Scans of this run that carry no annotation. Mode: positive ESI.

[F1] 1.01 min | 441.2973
# Minor
209.084, 215.057, 265.966, 271.860, 295.183, 306.892, 340.350, 371.036, 373.213, 399.259, 406.222, 439.256
# Major
438.241, 441.298

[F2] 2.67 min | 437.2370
# Minor
121.101, 186.918, 267.077, 281.123, 283.145, 284.000, 311.954, 315.904, 361.948, 378.080, 391.136, 418.139, 421.132
# Major
437.237

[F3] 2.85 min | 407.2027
# Major
93.071, 112.074, 156.100, 162.058, 170.119, 184.096, 197.162, 241.158, 264.161, 366.228, 387.231, 392.257, 405.244, 407.203

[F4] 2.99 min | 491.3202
# Minor
145.007, 189.071, 233.129, 237.148, 293.049, 301.154, 316.151, 318.176, 431.694, 457.189, 489.241, 489.297
# Major
488.298, 491.320

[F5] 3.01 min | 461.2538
# Minor
141.094, 210.982, 229.126, 255.112, 331.037, 365.684, 377.098, 383.095, 385.093, 430.292, 436.163, 459.215, 459.266
# Major
461.252

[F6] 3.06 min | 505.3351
# Minor
141.148, 197.132, 205.105, 221.956, 237.130, 262.108, 264.154, 314.854, 344.175, 348.092, 464.049, 465.675, 503.210
# Major
505.335

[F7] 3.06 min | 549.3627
# Minor
189.074, 221.153, 222.113, 228.139, 266.128, 276.821, 289.131, 346.068, 366.121, 367.140, 404.124, 455.450, 501.175
# Major
549.360

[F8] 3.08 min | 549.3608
# Minor
175.116, 190.132, 233.144, 273.013, 275.158, 280.989, 295.087, 313.101, 324.160, 329.120, 358.190, 415.226, 507.930
# Major
549.360

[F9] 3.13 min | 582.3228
# Minor
140.106, 168.103, 224.098, 334.180, 335.184, 352.189, 436.246, 437.249, 568.326, 568.827
# Major
150.092, 493.780, 494.285, 582.320

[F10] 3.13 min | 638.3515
# Minor
140.106, 230.002, 256.117, 388.229, 406.229, 425.252, 612.768, 629.766, 632.264, 632.768, 633.267
# Major
413.216, 626.254, 638.351

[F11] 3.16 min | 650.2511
# Major
168.103, 208.095, 228.010, 230.000, 287.104, 417.228, 549.489, 556.715, 557.193, 560.220, 640.753, 646.769, 647.266, 650.254

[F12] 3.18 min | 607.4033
# Minor
126.043, 235.099, 350.674, 406.183, 453.163, 459.191, 479.193, 494.058, 527.103, 570.688, 600.814, 601.312, 605.301
# Major
607.401

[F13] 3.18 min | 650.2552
# Major
151.099, 265.077, 351.185, 388.024, 556.706, 557.205, 557.703, 558.200, 631.214, 646.402, 646.761, 647.472, 648.296, 650.247

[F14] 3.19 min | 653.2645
# Minor
370.690, 377.086, 463.247, 478.757, 557.699, 558.188, 565.181, 615.647, 631.816
# Major
650.258, 650.756, 651.248, 651.428, 653.262

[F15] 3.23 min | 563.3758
# Minor
133.099, 182.119, 189.063, 200.117, 336.195, 361.199, 405.141, 419.211, 435.681, 480.806, 490.596, 514.658, 561.244
# Major
563.376

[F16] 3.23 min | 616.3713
# Minor
140.106, 163.114, 190.122, 234.132, 298.209, 370.655, 384.241, 569.238, 598.373, 613.290
# Major
233.128, 318.181, 319.182, 320.185

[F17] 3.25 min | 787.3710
# Minor
230.156, 231.057, 302.131, 514.229, 733.236, 783.516
# Major
229.155, 285.102, 513.215, 541.210, 559.221, 560.218, 769.352, 787.375

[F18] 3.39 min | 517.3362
# Minor
99.079, 111.038, 194.096, 229.111, 243.228, 261.227, 269.117, 340.669, 376.148, 391.896, 484.212, 515.300
# Major
475.296, 517.336

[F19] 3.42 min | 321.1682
# Minor
46.929, 160.133, 162.977, 166.076, 184.929, 212.079, 222.103, 245.078, 246.092, 268.122, 314.169, 319.166
# Major
319.223, 321.168

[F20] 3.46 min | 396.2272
# Minor
147.103, 154.109, 169.101, 219.168, 279.100, 304.146, 321.166, 327.072, 353.168, 369.717, 379.226, 393.207, 394.205
# Major
396.225

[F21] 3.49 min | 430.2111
# Minor
171.042, 188.049, 194.120, 202.016, 228.948, 270.857, 309.040, 341.198, 361.195, 378.076, 408.155, 428.205, 428.239
# Major
430.211

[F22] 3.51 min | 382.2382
# Minor
101.060, 148.122, 190.087, 255.175, 268.203, 277.023, 303.145, 332.661, 333.090, 341.135, 363.142, 379.248
# Major
318.243, 382.239

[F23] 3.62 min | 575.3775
# Minor
192.022, 203.138, 243.085, 274.119, 276.123, 293.213, 299.197, 449.713, 477.297, 508.694, 535.357, 567.688, 573.277
# Major
575.379

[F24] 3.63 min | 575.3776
# Minor
173.097, 196.075, 229.162, 265.103, 285.140, 303.162, 320.102, 325.236, 333.203, 337.121, 533.328, 551.736, 556.735
# Major
575.376

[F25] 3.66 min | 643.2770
# Minor
164.081, 311.220, 315.181, 348.145, 356.137, 565.242, 566.244, 583.251, 626.289, 639.358, 640.300
# Major
333.204, 355.185, 643.276

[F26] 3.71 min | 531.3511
# Minor
155.089, 185.080, 273.168, 319.052, 322.121, 354.872, 374.174, 384.219, 484.247, 489.303, 490.292, 527.835, 529.368
# Major
531.350

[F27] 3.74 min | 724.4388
# Minor
167.093, 310.234, 337.153, 365.128, 413.218, 439.201, 441.277, 563.895, 592.290, 616.087, 679.011, 722.465
# Major
437.194, 438.195

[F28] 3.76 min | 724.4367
# Minor
176.100, 226.953, 289.060, 309.183, 325.189, 385.136, 399.178, 439.200, 450.650, 657.016, 657.072, 722.468
# Major
437.193, 438.194

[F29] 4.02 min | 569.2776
# Minor
244.029, 278.207, 436.067, 438.198, 481.234, 482.258, 509.255, 510.261, 518.507, 523.199, 553.238, 566.388
# Major
541.275, 569.274

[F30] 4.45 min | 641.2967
# Minor
125.099, 158.959, 164.074, 188.920, 451.094, 509.258, 567.259, 568.255, 582.274, 597.774, 606.026, 639.337, 639.379
# Major
641.297

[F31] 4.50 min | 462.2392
# Minor
165.067, 188.021, 215.054, 255.226, 261.052, 283.165, 285.238, 306.080, 306.118, 311.272, 326.770, 331.265, 401.093
# Major
462.239

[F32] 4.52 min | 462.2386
# Minor
119.087, 124.124, 132.991, 147.117, 151.068, 202.056, 218.109, 226.956, 337.042, 405.442, 427.340, 452.101, 460.258
# Major
462.238

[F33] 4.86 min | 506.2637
# Minor
121.101, 207.037, 236.129, 254.978, 283.169, 322.700, 374.182, 383.163, 387.182, 425.136, 455.268, 469.247, 504.246
# Major
506.263

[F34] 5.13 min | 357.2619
# Minor
142.932, 171.868, 260.107, 279.196, 282.061, 287.171, 299.087, 301.878, 306.157, 314.184, 342.195, 354.666, 355.280
# Major
357.261

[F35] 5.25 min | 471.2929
# Minor
113.061, 225.050, 264.932, 276.008, 285.249, 298.912, 351.137, 372.175, 389.925, 393.221, 397.083, 397.170, 468.261
# Major
471.291

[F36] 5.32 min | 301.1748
# Minor
124.991, 130.031, 177.110, 190.096, 209.153, 243.088, 248.157, 259.287, 266.154, 279.167, 283.189, 294.195, 297.193
# Major
301.175

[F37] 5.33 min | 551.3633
# Minor
251.130, 263.131, 280.196, 281.201, 294.212, 295.157, 296.163, 309.663, 313.167, 402.290, 537.365, 551.361
# Major
279.193, 293.207

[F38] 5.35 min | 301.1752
# Minor
111.042, 151.151, 162.974, 173.099, 202.110, 225.229, 241.145, 251.289, 259.267, 263.126, 263.175, 279.166, 299.206
# Major
301.174

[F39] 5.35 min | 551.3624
# Minor
263.132, 280.197, 281.145, 281.197, 294.211, 295.159, 295.213, 296.162, 313.170, 425.305, 551.357
# Major
279.194, 293.208

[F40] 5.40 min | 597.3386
# Minor
133.070, 209.107, 233.075, 279.193, 293.213, 305.169, 324.236, 418.237, 422.232, 509.170, 522.190, 553.289, 594.333
# Major
597.338

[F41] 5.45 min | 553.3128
# Minor
157.106, 171.089, 189.048, 193.121, 263.130, 277.106, 403.889, 404.281, 441.182, 477.183, 510.289, 527.292, 551.764
# Major
553.314

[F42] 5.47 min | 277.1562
# Minor
61.922, 127.041, 161.099, 174.074, 175.112, 189.046, 194.975, 220.056, 221.123, 233.065, 261.020, 267.147, 275.234
# Major
277.155

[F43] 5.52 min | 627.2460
# Minor
494.200, 495.199, 504.172, 521.221, 533.237, 549.217, 550.213, 567.230, 568.231, 577.222, 609.231
# Major
539.233, 625.392, 627.245

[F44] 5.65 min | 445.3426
# Minor
106.082, 189.137, 293.101, 395.177, 415.330, 417.387, 423.213, 427.359, 428.303, 443.181
# Major
190.122, 413.316, 414.323, 445.345

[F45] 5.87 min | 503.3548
# Minor
226.954, 262.160, 265.969, 276.057, 285.132, 305.158, 309.205, 321.268, 337.196, 384.208, 419.219, 469.170, 498.289
# Major
503.354

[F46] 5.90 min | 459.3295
# Minor
143.091, 145.055, 201.047, 251.100, 254.140, 270.140, 301.266, 343.950, 374.917, 380.281, 422.151, 440.701, 441.336
# Major
459.327

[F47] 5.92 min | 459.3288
# Minor
146.095, 152.068, 188.104, 204.118, 228.121, 276.140, 288.107, 313.274, 370.936, 372.163, 421.132, 440.376, 456.764
# Major
459.328

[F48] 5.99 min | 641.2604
# Minor
117.094, 339.183, 340.246, 371.166, 520.236, 533.216, 539.228, 549.207, 560.394, 563.259, 568.238, 639.408
# Major
623.250, 641.260

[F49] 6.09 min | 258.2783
# Minor
97.104, 125.133, 133.095, 144.923, 149.030, 155.148, 189.165, 203.141, 207.173, 208.172, 225.131, 256.265
# Major
256.301, 258.279

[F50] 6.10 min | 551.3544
# Minor
105.084, 126.063, 171.069, 181.977, 271.076, 288.911, 333.772, 339.219, 438.919, 449.282, 475.484, 482.864, 484.860
# Major
551.352

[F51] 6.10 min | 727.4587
# Minor
201.005, 243.169, 293.220, 372.236, 379.920, 386.192, 465.168, 502.718, 523.118, 523.218, 642.351, 656.374, 709.360
# Major
727.456

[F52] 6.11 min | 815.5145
# Minor
206.164, 232.118, 239.240, 240.192, 330.088, 390.007, 448.056, 456.304, 461.228, 480.034, 510.319, 692.274, 809.698
# Major
815.510

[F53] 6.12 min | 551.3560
# Minor
134.102, 167.016, 250.173, 272.300, 335.203, 425.238, 433.126, 465.200, 485.255, 509.277, 525.245, 530.665, 531.371
# Major
551.354

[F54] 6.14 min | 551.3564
# Minor
172.088, 300.155, 319.192, 327.109, 410.229, 411.456, 452.179, 453.223, 465.197, 502.255, 525.244, 526.248, 549.338
# Major
551.355

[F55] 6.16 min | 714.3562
# Minor
116.866, 226.948, 302.172, 330.151, 405.130, 444.290, 538.008, 606.778, 627.374, 671.096, 694.398, 712.339, 712.406
# Major
714.359

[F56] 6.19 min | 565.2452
# Minor
189.973, 366.084, 478.248, 480.182, 493.238, 494.237, 521.223, 522.228, 523.228, 547.237, 548.241, 550.222, 551.220
# Major
565.246

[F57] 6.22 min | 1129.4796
# Minor
107.966, 226.956, 519.097, 553.265, 567.248, 901.029, 1004.959, 1076.401, 1078.453, 1094.347, 1111.572, 1129.469
# Major
565.244, 566.243

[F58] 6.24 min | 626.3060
# Minor
128.962, 216.925, 225.086, 357.189, 369.273, 392.210, 405.273, 424.885, 489.895, 557.194, 588.333, 594.269, 624.373
# Major
626.306

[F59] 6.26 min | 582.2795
# Minor
229.135, 261.129, 280.836, 294.219, 311.227, 324.171, 330.135, 425.164, 425.731, 431.752, 456.861, 563.295, 579.255
# Major
582.278

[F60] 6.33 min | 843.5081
# Minor
135.113, 243.939, 297.186, 299.279, 313.939, 314.126, 466.865, 505.354, 585.190, 652.397, 662.342, 733.241, 761.462
# Major
843.504

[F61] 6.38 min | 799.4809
# Minor
133.081, 345.265, 347.216, 359.200, 414.987, 501.344, 519.391, 569.120, 597.127, 642.739, 726.021, 728.388, 796.521
# Major
799.480

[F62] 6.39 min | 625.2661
# Minor
177.091, 279.207, 301.117, 334.158, 426.338, 433.204, 552.228, 553.238, 554.243, 581.272, 587.363, 604.038
# Major
551.228, 625.265

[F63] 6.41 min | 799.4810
# Minor
107.970, 158.964, 162.936, 183.133, 265.963, 311.178, 341.227, 391.293, 427.025, 662.102, 795.532, 796.513, 796.570
# Major
799.479

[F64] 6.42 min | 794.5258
# Minor
109.067, 135.088, 208.103, 233.190, 288.198, 296.905, 299.235, 427.223, 452.232, 551.286
# Major
277.215, 475.198, 495.187, 794.527

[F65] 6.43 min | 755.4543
# Minor
121.057, 277.222, 317.058, 345.242, 351.156, 355.098, 366.248, 510.253, 592.265, 645.159, 679.183, 736.761, 751.510
# Major
755.454

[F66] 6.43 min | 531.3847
# Minor
133.090, 134.084, 191.060, 195.095, 263.027, 371.082, 385.203, 403.242, 463.321, 491.148, 504.403, 528.389, 529.372
# Major
531.385

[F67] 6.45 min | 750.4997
# Minor
122.117, 133.083, 134.096, 147.081, 150.059, 155.074, 158.967, 206.170, 233.195, 306.070, 348.179, 418.665, 617.591
# Major
750.500

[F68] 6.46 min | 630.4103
# Minor
145.089, 234.115, 249.127, 255.182, 322.268, 346.267, 353.195, 420.287, 444.252, 587.745, 628.402
# Major
419.289, 431.327, 630.408

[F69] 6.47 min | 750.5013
# Minor
129.981, 158.962, 233.187, 266.161, 278.177, 289.195, 307.195, 331.048, 354.277, 378.281, 476.309, 717.158, 747.433
# Major
750.500

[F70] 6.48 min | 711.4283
# Minor
169.049, 189.148, 337.145, 424.898, 458.727, 464.293, 641.943, 657.308, 686.323, 707.477, 707.660, 708.443, 708.510
# Major
711.430

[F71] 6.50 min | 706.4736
# Minor
139.077, 165.090, 176.092, 209.121, 211.121, 233.195, 252.022, 277.215, 297.180, 303.138, 367.181, 371.158, 556.331
# Major
706.474

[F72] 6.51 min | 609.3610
# Minor
140.044, 165.095, 199.057, 214.139, 226.956, 246.104, 308.232, 329.171, 448.187, 503.250, 539.361, 592.289, 606.427
# Major
609.362

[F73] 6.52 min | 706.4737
# Minor
131.066, 165.096, 200.094, 233.192, 245.190, 278.220, 375.260, 455.301, 594.334, 689.454, 701.099, 703.097, 703.377
# Major
706.471

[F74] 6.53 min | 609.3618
# Minor
77.095, 167.966, 183.058, 385.238, 418.273, 432.326, 476.220, 524.958, 539.129, 563.351, 567.947, 593.364, 607.433
# Major
609.359

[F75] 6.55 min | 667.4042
# Minor
138.121, 144.035, 208.876, 241.130, 277.221, 465.219, 498.811, 595.277, 657.351, 664.313, 664.451, 665.413, 665.466
# Major
667.401

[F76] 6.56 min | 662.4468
# Minor
45.949, 147.082, 177.022, 201.035, 205.162, 233.189, 234.190, 307.205, 343.333, 445.812, 660.227
# Major
106.955, 277.216, 662.446

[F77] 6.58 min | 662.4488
# Minor
147.080, 154.920, 233.190, 235.133, 255.159, 277.211, 306.163, 440.202, 533.288, 593.757, 643.314, 645.433, 647.258
# Major
662.446

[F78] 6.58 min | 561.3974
# Minor
212.032, 288.921, 312.151, 321.192, 345.165, 379.203, 380.712, 391.939, 432.219, 461.257, 515.060, 515.349, 522.098
# Major
561.396

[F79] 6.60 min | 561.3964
# Minor
121.064, 196.133, 231.143, 233.188, 288.918, 306.146, 335.859, 453.215, 458.799, 472.278, 505.248, 519.215, 523.341
# Major
561.398

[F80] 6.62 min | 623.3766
# Minor
166.972, 249.148, 278.221, 302.127, 305.092, 405.404, 423.420, 441.425, 459.442, 614.415, 619.441, 620.441, 621.440
# Major
623.378

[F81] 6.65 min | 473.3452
# Minor
155.094, 199.172, 275.991, 280.176, 291.192, 335.243, 354.858, 401.138, 439.766, 453.130, 453.321, 454.341, 459.294
# Major
473.342

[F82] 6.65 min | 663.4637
# Minor
97.025, 165.095, 243.942, 247.195, 270.317, 275.228, 306.209, 314.279, 387.155, 414.181, 422.923, 445.104, 537.228
# Major
663.462

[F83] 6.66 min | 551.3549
# Minor
107.079, 133.099, 141.148, 177.118, 215.089, 239.089, 256.152, 269.065, 371.227, 461.015, 502.763, 549.245, 549.386
# Major
551.352

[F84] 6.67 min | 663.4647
# Minor
105.078, 142.941, 177.087, 270.311, 271.319, 303.103, 371.219, 435.270, 481.339, 489.209, 596.345, 659.524, 661.346
# Major
663.461

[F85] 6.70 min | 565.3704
# Minor
183.093, 224.108, 320.095, 323.723, 421.240, 433.209, 435.249, 479.243, 494.273, 509.318, 521.176, 553.649, 561.328
# Major
565.370

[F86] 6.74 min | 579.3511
# Minor
158.960, 183.061, 189.134, 197.079, 228.100, 301.132, 345.158, 431.231, 467.226, 509.403, 575.408, 576.415, 577.419
# Major
579.351

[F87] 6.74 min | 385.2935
# Minor
161.097, 214.191, 255.216, 271.148, 281.296, 317.143, 324.210, 340.195, 356.734, 368.320, 382.267, 383.225, 383.346
# Major
385.293

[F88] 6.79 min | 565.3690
# Minor
142.934, 199.094, 208.124, 253.119, 271.185, 287.144, 316.187, 325.085, 381.163, 409.081, 494.254, 503.212, 563.369
# Major
565.370

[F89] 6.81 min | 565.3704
# Minor
181.127, 199.100, 206.951, 269.206, 276.173, 430.913, 432.244, 537.131, 538.229, 539.237, 553.448, 560.079, 561.408
# Major
565.369

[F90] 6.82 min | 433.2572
# Minor
100.952, 226.950, 234.072, 277.173, 312.302, 347.217, 349.193, 366.228, 374.267, 376.086, 396.113, 431.270, 431.512
# Major
433.255

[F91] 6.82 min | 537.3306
# Minor
141.050, 158.980, 175.085, 177.097, 184.071, 192.127, 239.093, 268.054, 332.981, 401.712, 405.783, 534.393, 537.330
# Major
535.324

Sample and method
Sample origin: Cyanobacteria
Acquired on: maXis
Preparation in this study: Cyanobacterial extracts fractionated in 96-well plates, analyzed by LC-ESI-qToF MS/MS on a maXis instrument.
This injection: method: LC-ESI-qToF MS/MS, maXis
Dataset: Cyanobacteria
